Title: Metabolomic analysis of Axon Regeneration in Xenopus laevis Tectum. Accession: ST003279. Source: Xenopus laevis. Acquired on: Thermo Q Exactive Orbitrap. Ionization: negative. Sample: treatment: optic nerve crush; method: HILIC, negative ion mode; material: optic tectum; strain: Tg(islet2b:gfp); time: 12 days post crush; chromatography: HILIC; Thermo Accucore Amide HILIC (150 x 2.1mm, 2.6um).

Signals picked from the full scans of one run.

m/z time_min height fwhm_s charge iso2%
87.720 0.08 6.2e4 8 - -
159.868 0.08 4.8e4 3 - -
91.876 0.08 4.6e4 4 - -
87.716 0.08 4.5e4 5 - -
214.880 0.08 3.0e4 10 - -
105.959 0.10 5.8e4 6 - -
205.839 0.10 4.6e4 5 - -
148.952 0.10 3.6e4 9 - -
345.184 0.10 3.0e4 14 - -
177.865 0.12 4.6e4 5 - -
87.722 0.12 3.0e4 10 - -
171.831 0.15 2.8e4 5 - -
144.893 0.18 1.9e4 12 - -
196.061 0.18 9.3e3 6 - -
256.050 0.20 6.3e4 6 - -
167.836 0.20 6.3e4 6 - -
234.761 0.20 6.2e4 7 - -
182.896 0.20 6.2e4 9 - -
200.119 0.20 6.1e4 4 - -
207.836 0.20 6.1e4 10 - -
107.993 0.20 5.8e4 4 - -
168.989 0.20 5.7e4 7 - -
82.953 0.20 5.5e4 8 - -
169.833 0.20 5.0e4 6 - -
144.894 0.20 4.9e4 7 - -
248.887 0.20 4.6e4 9 - -
180.812 0.20 4.1e4 7 - -
194.988 0.20 3.8e4 7 - -
312.732 0.20 3.3e4 7 - -
246.805 0.20 3.2e4 7 - -
126.880 0.20 2.8e4 8 - -
222.080 0.20 2.6e4 5 - -
100.904 0.20 2.5e4 5 - -
98.906 0.20 2.4e4 9 - -
190.004 0.20 2.1e4 8 - -
228.994 0.22 2.3e4 10 - -
250.112 0.22 1.4e4 10 - -
84.989 0.25 1.6e4 4 - -
178.815 0.31 1.9e4 6 - -
171.831 0.31 1.1e4 4 - -
314.729 0.31 8.9e3 4 - -
187.860 0.32 6.6e4 4 - -
305.963 0.32 3.1e4 5 - -
159.869 0.32 2.0e4 6 - -
107.993 0.34 4.1e4 4 - -
180.972 0.34 3.5e4 5 - -
93.007 0.34 2.7e4 4 - -
128.959 0.34 2.3e4 5 - -
311.169 0.34 5.1e3 8 - -
164.835 0.43 6.6e4 3 - -
189.857 0.43 3.5e4 3 - -
391.189 0.43 3.0e4 4 1 -
123.901 0.43 2.0e4 4 - -
107.993 0.43 1.6e4 3 - -
224.803 0.43 1.1e4 3 - -
82.953 0.43 9.1e3 4 - -
191.855 0.43 8.5e3 3 - -
87.724 0.43 5.5e3 7 - -
87.726 0.43 5.0e3 7 - -
142.896 0.48 6.6e4 7 - -
177.865 0.48 6.3e4 4 - -
169.833 0.48 4.6e4 4 - -
159.869 0.48 3.9e4 4 - -
186.103 0.48 3.6e4 4 - -
179.862 0.48 3.2e4 12 - -
134.867 0.48 3.1e4 7 - -
144.894 0.48 2.9e4 8 - -
125.899 0.48 2.8e4 5 - -
246.805 0.48 2.5e4 6 - -
158.870 0.48 2.3e4 6 - -
125.898 0.48 2.1e4 12 - -
144.893 0.48 2.0e4 12 - -
98.906 0.48 2.0e4 8 - -
181.860 0.48 1.9e4 8 - -
232.764 0.48 1.8e4 7 - -
173.084 0.48 1.7e4 8 - -
230.766 0.48 1.7e4 7 - -
179.863 0.48 1.6e4 6 - -
229.791 0.48 1.6e4 7 - -
235.926 0.48 1.4e4 7 - -
171.831 0.48 1.3e4 14 - -
187.894 0.48 1.3e4 18 - -
146.891 0.48 1.1e4 12 - -
169.834 0.48 1.0e4 5 - -
100.903 0.48 7.7e3 9 - -
248.803 0.48 6.8e3 7 - -
107.993 0.50 6.3e4 7 - -
128.959 0.50 4.0e4 5 - -
189.857 0.50 3.3e4 4 - -
189.931 0.50 2.3e4 9 - -
188.933 0.50 1.1e4 8 - -
326.830 0.50 1.1e4 9 - -
152.925 0.50 1.1e4 10 - -
192.928 0.50 1.0e4 7 - -
197.889 0.50 6.0e3 10 - -
148.952 0.52 3.2e4 5 - -
352.073 0.52 2.1e4 8 - -
224.983 0.52 2.0e4 5 - -
248.973 0.52 9.9e3 5 - -
226.978 0.52 5.0e3 4 - -
118.991 0.52 3.3e3 7 - -
68.994 0.53 7.0e4 5 - -
336.078 0.53 1.9e4 9 - -
208.987 0.53 1.2e4 12 - -
84.950 0.53 8.1e3 8 - -
121.011 0.53 3.4e3 8 - -
386.075 0.55 7.1e4 6 1 -
305.964 0.55 6.6e4 7 1 96
105.959 0.55 6.4e4 7 - -
159.869 0.55 5.8e4 5 - -
191.000 0.55 5.3e4 6 - -
194.988 0.55 5.2e4 8 - -
138.005 0.55 5.0e4 5 - -
144.991 0.55 4.7e4 8 - -
167.836 0.55 4.6e4 4 - -
258.985 0.55 4.4e4 7 - -
177.865 0.55 3.8e4 6 - -
118.004 0.55 3.7e4 7 - -
294.982 0.55 3.2e4 7 - -
418.081 0.55 2.4e4 5 1 -
328.128 0.55 2.2e4 6 1 -
594.323 0.55 2.0e4 10 - -
259.001 0.55 2.0e4 6 - -
226.801 0.55 1.8e4 6 - -
220.814 0.55 1.8e4 5 - -
262.976 0.55 1.7e4 9 - -
176.817 0.55 1.7e4 8 - -
180.878 0.55 1.6e4 5 - -
218.817 0.55 1.6e4 6 - -
228.994 0.55 1.5e4 10 - -
180.989 0.55 1.5e4 4 - -
300.097 0.55 1.3e4 6 - -
203.799 0.55 1.3e4 6 - -
87.719 0.55 1.3e4 5 - -
789.482 0.55 1.2e4 6 - -
314.113 0.55 1.1e4 6 - -
87.720 0.55 1.1e4 4 - -
312.973 0.55 1.0e4 10 - -
182.988 0.55 1.0e4 7 - -
169.873 0.55 9.9e3 6 - -
362.970 0.55 8.4e3 15 - -
165.902 0.55 8.1e3 6 - -
287.078 0.55 8.0e3 6 - -
91.876 0.55 7.3e3 14 - -
789.454 0.55 7.0e3 12 - -
194.855 0.55 7.0e3 19 - -
241.758 0.55 6.9e3 7 - -
258.047 0.55 6.9e3 10 - -
87.716 0.55 6.9e3 8 - -
173.828 0.55 6.8e3 9 - -
368.084 0.55 6.5e3 7 - -
209.004 0.55 6.3e3 7 - -
311.169 0.55 6.1e3 8 - -
121.912 0.55 5.2e3 8 - -
296.982 0.55 5.1e3 8 - -
87.718 0.55 5.0e3 8 - -
263.115 0.55 5.0e3 7 - -
153.991 0.55 4.4e3 8 - -
115.003 0.55 4.1e3 9 - -
228.799 0.55 3.7e3 5 - -
170.870 0.57 6.3e4 7 - -
180.973 0.57 5.9e4 4 - -
214.135 0.57 5.7e4 7 1 -
186.103 0.57 5.6e4 5 1 -
200.119 0.57 4.9e4 6 1 -
148.007 0.57 4.6e4 5 - -
166.832 0.57 4.2e4 4 - -
172.867 0.57 4.0e4 7 - -
135.970 0.57 3.3e4 6 - -
248.961 0.57 3.3e4 7 - -
257.819 0.57 3.2e4 4 - -
178.815 0.57 3.1e4 8 - -
255.822 0.57 3.0e4 4 - -
224.803 0.57 2.9e4 6 - -
209.833 0.57 2.4e4 4 - -
256.050 0.57 2.3e4 5 - -
182.896 0.57 2.2e4 8 - -
345.184 0.57 2.2e4 7 1 -
146.938 0.57 2.2e4 9 - -
309.959 0.57 2.2e4 12 - -
129.975 0.57 2.0e4 6 - -
206.012 0.57 1.8e4 6 - -
191.855 0.57 1.7e4 7 - -
250.112 0.57 1.7e4 6 - -
316.948 0.57 1.4e4 10 - -
222.080 0.57 1.3e4 7 - -
231.071 0.57 1.3e4 4 - -
196.947 0.57 1.3e4 10 - -
236.096 0.57 1.2e4 9 - -
121.003 0.57 1.2e4 7 - -
260.141 0.57 1.2e4 6 - -
185.865 0.57 1.2e4 6 - -
126.880 0.57 1.2e4 7 - -
231.932 0.57 1.1e4 5 - -
179.902 0.57 1.0e4 7 - -
126.935 0.57 9.9e3 9 - -
214.880 0.57 9.8e3 7 - -
277.131 0.57 9.2e3 8 - -
264.935 0.57 9.0e3 8 - -
128.877 0.57 8.4e3 6 - -
